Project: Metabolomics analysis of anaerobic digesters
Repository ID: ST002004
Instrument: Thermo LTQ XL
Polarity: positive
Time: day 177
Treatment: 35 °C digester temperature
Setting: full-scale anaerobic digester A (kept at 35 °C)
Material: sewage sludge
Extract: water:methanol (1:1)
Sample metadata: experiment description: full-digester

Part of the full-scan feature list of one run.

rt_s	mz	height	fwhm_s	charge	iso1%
1446	96.922	7.5e3	7	-	-
1448	287.116	6.8e4	7	-	-
1448	120.966	1.1e4	21	-	-
1448	326.068	1.1e4	46	-	-
1449	325.072	1.2e4	8	-	-
1449	199.038	9.9e3	20	-	-
1450	345.170	7.5e3	18	-	-
1453	60.044	3.5e5	9	-	-
1454	287.116	7.1e4	33	-	-
1454	247.209	7.4e3	31	-	-
1454	198.185	4.1e4	152	-	-
1455	79.989	4.0e5	11	-	-
1455	325.072	1.4e4	5	-	-
1455	166.114	8.1e3	27	-	-
1456	88.075	9.2e4	114	-	-
1457	112.895	2.5e4	23	-	-
1461	64.015	1.9e5	8	1	2
1461	325.072	1.1e4	6	-	-
1462	96.921	1.0e4	9	-	-
1464	112.895	2.4e4	7	-	-
1464	79.989	3.9e5	7	-	-
1465	64.015	2.1e5	4	-	-
1465	101.071	9.0e4	56	-	-
1465	286.122	9.7e3	6	-	-
1465	345.170	7.6e3	19	-	-
1467	79.989	3.7e5	4	-	-
1467	60.044	3.4e5	19	-	-
1467	165.109	1.5e5	5	-	-
1467	286.120	1.6e4	25	-	-
1467	286.106	1.3e4	10	-	-
1467	286.108	1.2e4	9	-	-
1468	151.096	7.7e3	35	-	-
1470	79.989	3.6e5	6	1	2
1471	118.086	1.1e5	30	-	-
1471	95.060	7.5e3	7	-	-
1472	114.091	1.3e4	17	-	-
1473	164.106	3.8e4	5	-	-
1475	123.091	1.7e5	15	-	-
1479	79.989	3.3e5	8	-	-
1479	60.044	3.1e5	6	-	-
1480	164.115	1.6e4	17	-	-
1480	326.067	9.2e3	18	-	-
1482	79.989	3.6e5	6	1	1
1482	114.091	1.3e4	6	-	-
1482	268.098	1.2e4	13	-	-
1483	60.044	3.3e5	5	-	-
1485	60.044	2.9e5	8	-	-
1486	165.109	9.7e4	6	1	7
1488	424.363	7.3e3	18	-	-
1488	287.116	6.3e4	10	-	-
1489	79.989	3.5e5	6	-	-
1490	81.987	1.5e4	17	-	-
1491	112.895	3.2e4	28	-	-
1491	96.921	1.1e4	12	-	-
1492	286.119	1.8e4	11	-	-
1498	79.989	3.8e5	7	-	-
1498	64.015	2.0e5	8	-	-
